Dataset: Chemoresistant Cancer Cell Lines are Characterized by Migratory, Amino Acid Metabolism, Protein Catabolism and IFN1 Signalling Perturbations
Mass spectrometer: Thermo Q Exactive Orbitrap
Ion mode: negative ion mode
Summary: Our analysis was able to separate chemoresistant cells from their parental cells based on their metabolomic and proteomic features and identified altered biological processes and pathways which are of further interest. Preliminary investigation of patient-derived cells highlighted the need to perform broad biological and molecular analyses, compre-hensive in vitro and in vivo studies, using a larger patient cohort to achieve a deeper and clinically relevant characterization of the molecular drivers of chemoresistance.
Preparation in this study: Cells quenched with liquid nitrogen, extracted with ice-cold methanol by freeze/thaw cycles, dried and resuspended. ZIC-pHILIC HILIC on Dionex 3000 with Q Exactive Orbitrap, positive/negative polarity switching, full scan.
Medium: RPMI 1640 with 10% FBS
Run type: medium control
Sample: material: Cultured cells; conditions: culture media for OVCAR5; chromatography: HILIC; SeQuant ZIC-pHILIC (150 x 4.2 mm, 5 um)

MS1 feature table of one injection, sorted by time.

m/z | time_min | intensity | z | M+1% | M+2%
715.6057 | 4.39 | 2.2e5 | - | - | -
232.7634 | 4.40 | 2.2e6 | - | - | -
230.7660 | 4.40 | 1.2e6 | - | - | -
193.0697 | 4.40 | 9.8e5 | - | - | -
96.9695 | 4.40 | 3.6e5 | - | - | -
218.8279 | 4.40 | 3.2e5 | - | - | -
381.2025 | 4.40 | 2.6e5 | - | - | -
820.5690 | 4.42 | 4.9e5 | - | - | -
225.1721 | 4.43 | 2.6e5 | - | - | -
218.7927 | 4.43 | 2.2e5 | - | - | -
481.1961 | 4.43 | 2.1e5 | - | - | -
313.7325 | 4.43 | 1.8e5 | - | - | -
234.7611 | 4.45 | 1.7e6 | - | - | -
118.8972 | 4.45 | 1.6e6 | - | - | -
158.0819 | 4.45 | 1.2e6 | - | - | -
139.0068 | 4.45 | 6.0e5 | - | - | -
559.5636 | 4.45 | 2.6e5 | - | - | -
143.0345 | 4.46 | 4.4e5 | - | - | -
821.5736 | 4.46 | 2.6e5 | - | - | -
291.9622 | 4.48 | 4.7e5 | - | - | -
171.0659 | 4.48 | 3.4e5 | - | - | -
130.9309 | 4.48 | 1.9e5 | - | - | -
408.1225 | 4.49 | 5.4e5 | - | - | -
203.5578 | 4.49 | 3.2e5 | - | - | -
134.0608 | 4.49 | 2.3e5 | - | - | -
178.0427 | 4.49 | 2.2e5 | - | - | -
225.1489 | 4.49 | 2.0e5 | - | - | -
163.8817 | 4.51 | 3.1e5 | - | - | -
159.0845 | 4.51 | 2.8e5 | - | - | -
189.0679 | 4.51 | 2.5e5 | - | - | -
215.1284 | 4.51 | 2.5e5 | - | - | -
98.9335 | 4.52 | 1.7e6 | - | - | -
179.0541 | 4.52 | 9.5e5 | - | - | -
115.0397 | 4.52 | 2.7e5 | - | - | -
199.0608 | 4.52 | 2.3e5 | - | - | -
303.7919 | 4.52 | 2.3e5 | - | - | -
159.8865 | 4.54 | 1.6e6 | - | - | -
239.0762 | 4.54 | 4.5e5 | - | - | -
209.0450 | 4.54 | 3.6e5 | - | - | -
848.5998 | 4.54 | 3.4e5 | - | - | -
473.6312 | 4.54 | 2.0e5 | - | - | -
275.9487 | 4.55 | 7.9e5 | - | - | -
290.0125 | 4.55 | 2.8e5 | - | - | -
221.7888 | 4.55 | 2.4e5 | - | - | -
465.1800 | 4.57 | 1.4e6 | 1 | 21 | -
167.0575 | 4.57 | 3.3e5 | - | - | -
114.9318 | 4.57 | 2.0e5 | - | - | -
118.9084 | 4.57 | 2.0e5 | - | - | -
96.9385 | 4.57 | 1.9e5 | - | - | -
277.9465 | 4.58 | 5.5e5 | - | - | -
232.0864 | 4.60 | 2.3e5 | - | - | -
279.9440 | 4.60 | 2.0e5 | - | - | -
206.8361 | 4.61 | 8.6e5 | - | - | -
101.0605 | 4.61 | 5.2e5 | - | - | -
479.1604 | 4.61 | 3.9e5 | - | - | -
257.9828 | 4.61 | 2.7e5 | - | - | -
214.7975 | 4.63 | 1.3e6 | - | - | -
161.8843 | 4.63 | 1.0e6 | - | - | -
186.9053 | 4.63 | 3.7e5 | - | - | -
205.7993 | 4.63 | 3.3e5 | - | - | -
194.8338 | 4.63 | 2.9e5 | - | - | -
203.8020 | 4.63 | 2.8e5 | - | - | -
168.0497 | 4.63 | 2.3e5 | - | - | -
294.7090 | 4.63 | 1.9e5 | - | - | -
216.7950 | 4.64 | 7.4e5 | - | - | -
388.6959 | 4.64 | 2.9e5 | - | - | -
219.0643 | 4.64 | 2.8e5 | - | - | -
172.0402 | 4.64 | 2.0e5 | - | - | -
293.7702 | 4.66 | 8.0e5 | - | - | -
218.8583 | 4.66 | 2.0e5 | - | - | -
180.8639 | 4.66 | 2.0e5 | - | - | -
170.9966 | 4.67 | 5.3e5 | - | - | -
196.8316 | 4.67 | 3.9e5 | - | - | -
301.8134 | 4.69 | 2.3e5 | - | - | -
212.7998 | 4.71 | 8.0e5 | - | - | -
205.8163 | 4.71 | 4.6e5 | - | - | -
172.0613 | 4.72 | 8.2e5 | - | - | -
141.9205 | 4.72 | 6.7e5 | - | - | -
613.3877 | 4.74 | 1.2e6 | 1 | 48 | -
438.1331 | 4.74 | 9.1e5 | - | - | -
143.9186 | 4.74 | 3.8e5 | - | - | -
218.5630 | 4.75 | 7.8e5 | - | - | -
205.8665 | 4.75 | 4.2e5 | - | - | -
135.0452 | 4.75 | 1.9e5 | - | - | -
98.9335 | 4.77 | 2.1e6 | - | - | -
303.7300 | 4.77 | 6.1e5 | - | - | -
89.0242 | 4.77 | 5.4e5 | - | - | -
216.8597 | 4.77 | 2.0e5 | - | - | -
675.3881 | 4.78 | 6.2e5 | 1 | 55 | -
203.7977 | 4.78 | 2.7e5 | - | - | -
301.7320 | 4.78 | 2.4e5 | - | - | -
136.9279 | 4.78 | 2.3e5 | - | - | -
202.8995 | 4.78 | 2.0e5 | - | - | -
100.9853 | 4.80 | 6.5e5 | - | - | -
222.0438 | 4.81 | 4.6e5 | - | - | -
323.6935 | 4.81 | 2.0e5 | - | - | -
305.7280 | 4.84 | 3.3e5 | - | - | -
394.6601 | 4.84 | 2.8e5 | - | - | -
250.8166 | 4.84 | 2.4e5 | - | - | -
615.3901 | 4.84 | 2.3e5 | - | - | -
235.1696 | 4.84 | 2.3e5 | - | - | -
385.7216 | 4.84 | 1.9e5 | - | - | -
144.0663 | 4.86 | 3.3e5 | - | - | -
204.8380 | 4.89 | 7.0e5 | - | - | -
205.8519 | 4.89 | 5.9e5 | - | - | -
207.8628 | 4.89 | 1.9e5 | - | - | -
205.8116 | 4.90 | 5.7e5 | - | - | -
294.7299 | 4.90 | 3.5e5 | - | - | -
267.0902 | 4.92 | 6.5e5 | - | - | -
188.0099 | 4.93 | 2.3e5 | - | - | -
123.9063 | 4.95 | 2.2e5 | - | - | -
130.0870 | 4.96 | 1.1e6 | - | - | -
172.9910 | 4.96 | 9.6e5 | - | - | -
556.3236 | 4.96 | 2.0e5 | - | - | -
369.0336 | 4.98 | 5.9e5 | - | - | -
184.0614 | 4.99 | 2.0e5 | - | - | -
562.1891 | 4.99 | 1.9e5 | - | - | -
306.1037 | 5.01 | 3.3e5 | - | - | -
537.9322 | 5.02 | 5.0e5 | - | - | -
630.8606 | 5.02 | 3.0e5 | - | - | -
435.0047 | 5.02 | 2.8e5 | - | - | -
407.0074 | 5.04 | 6.1e5 | - | - | -
188.0623 | 5.04 | 3.4e5 | - | - | -
157.0502 | 5.04 | 1.9e5 | - | - | -
373.0829 | 5.05 | 8.8e5 | 1 | 26 | -
539.9303 | 5.05 | 7.3e5 | - | - | -
89.0242 | 5.05 | 6.4e5 | - | - | -
541.9278 | 5.05 | 3.5e5 | - | - | -
159.0845 | 5.05 | 2.1e5 | - | - | -
241.2172 | 5.05 | 2.0e5 | - | - | -
413.0228 | 5.07 | 2.4e6 | 1 | 22 | -
721.1421 | 5.07 | 3.0e5 | - | - | -
386.2984 | 5.07 | 3.0e5 | - | - | -
459.9644 | 5.07 | 2.8e5 | - | - | -
327.0409 | 5.07 | 2.6e5 | - | - | -
263.0982 | 5.07 | 2.3e5 | - | - | -
175.0470 | 5.08 | 1.1e6 | 2 | 26 | -
137.0717 | 5.08 | 4.0e5 | - | - | -
307.1485 | 5.08 | 4.0e5 | - | - | -
414.0973 | 5.08 | 3.4e5 | - | - | -
539.1147 | 5.08 | 2.7e5 | - | - | -
153.0522 | 5.10 | 3.1e5 | - | - | -
203.8596 | 5.10 | 2.0e5 | - | - | -
290.0125 | 5.10 | 1.9e5 | - | - | -
118.8995 | 5.10 | 1.9e5 | - | - | -
158.0818 | 5.10 | 1.9e5 | - | - | -
381.2031 | 5.10 | 1.9e5 | - | - | -
723.1403 | 5.10 | 1.9e5 | - | - | -
415.0210 | 5.11 | 1.2e6 | - | - | -
273.1241 | 5.11 | 6.4e5 | 1 | 26 | -
476.9429 | 5.11 | 3.4e5 | - | - | -
205.8000 | 5.13 | 3.0e5 | - | - | -
848.5987 | 5.13 | 2.5e5 | - | - | -
117.0343 | 5.14 | 5.7e5 | - | - | -
396.0864 | 5.14 | 2.5e5 | - | - | -
114.0559 | 5.14 | 2.1e5 | - | - | -
501.9558 | 5.16 | 2.8e5 | - | - | -
626.8642 | 5.17 | 2.7e5 | - | - | -
448.9993 | 5.17 | 2.5e5 | - | - | -
416.0243 | 5.17 | 2.5e5 | - | - | -
385.7217 | 5.17 | 1.9e5 | - | - | -
628.8629 | 5.19 | 4.6e5 | - | - | -
203.8140 | 5.19 | 4.5e5 | - | - | -
371.0316 | 5.19 | 3.6e5 | - | - | -
205.8058 | 5.19 | 2.8e5 | - | - | -
474.9441 | 5.19 | 2.6e5 | - | - | -
294.8197 | 5.19 | 2.0e5 | - | - | -
548.8969 | 5.19 | 2.0e5 | - | - | -
203.0018 | 5.19 | 2.0e5 | - | - | -
171.0657 | 5.19 | 1.9e5 | - | - | -
325.0428 | 5.21 | 4.0e5 | - | - | -
503.9537 | 5.21 | 3.2e5 | - | - | -
475.6300 | 5.21 | 2.4e5 | - | - | -
540.9344 | 5.21 | 2.1e5 | - | - | -
295.7681 | 5.22 | 1.3e6 | - | - | -
113.9887 | 5.22 | 8.8e5 | - | - | -
324.0356 | 5.22 | 6.3e5 | - | - | -
116.0714 | 5.22 | 3.6e5 | - | - | -
299.7631 | 5.22 | 3.4e5 | - | - | -
685.1995 | 5.22 | 2.6e5 | - | - | -
241.2171 | 5.22 | 2.2e5 | - | - | -
373.7840 | 5.22 | 1.8e5 | - | - | -
374.7789 | 5.24 | 1.4e6 | - | - | -
405.0102 | 5.24 | 7.1e5 | - | - | -
326.0338 | 5.24 | 3.2e5 | - | - | -
237.1239 | 5.24 | 2.3e5 | - | - | -
231.1232 | 5.25 | 3.4e5 | - | - | -
205.8651 | 5.27 | 4.3e5 | - | - | -
112.9763 | 5.27 | 3.0e5 | - | - | -
290.8501 | 5.27 | 2.7e5 | - | - | -
122.8980 | 5.28 | 7.1e5 | - | - | -
463.7116 | 5.28 | 5.6e5 | - | - | -
203.7970 | 5.28 | 2.6e5 | - | - | -
174.9856 | 5.30 | 1.4e6 | - | - | -
323.1066 | 5.30 | 7.6e5 | - | - | -
459.7147 | 5.30 | 4.6e5 | - | - | -
203.9160 | 5.30 | 2.2e5 | - | - | -
705.1555 | 5.31 | 2.5e5 | - | - | -
115.0398 | 5.31 | 1.9e5 | - | - | -
370.7823 | 5.33 | 2.0e6 | - | - | -
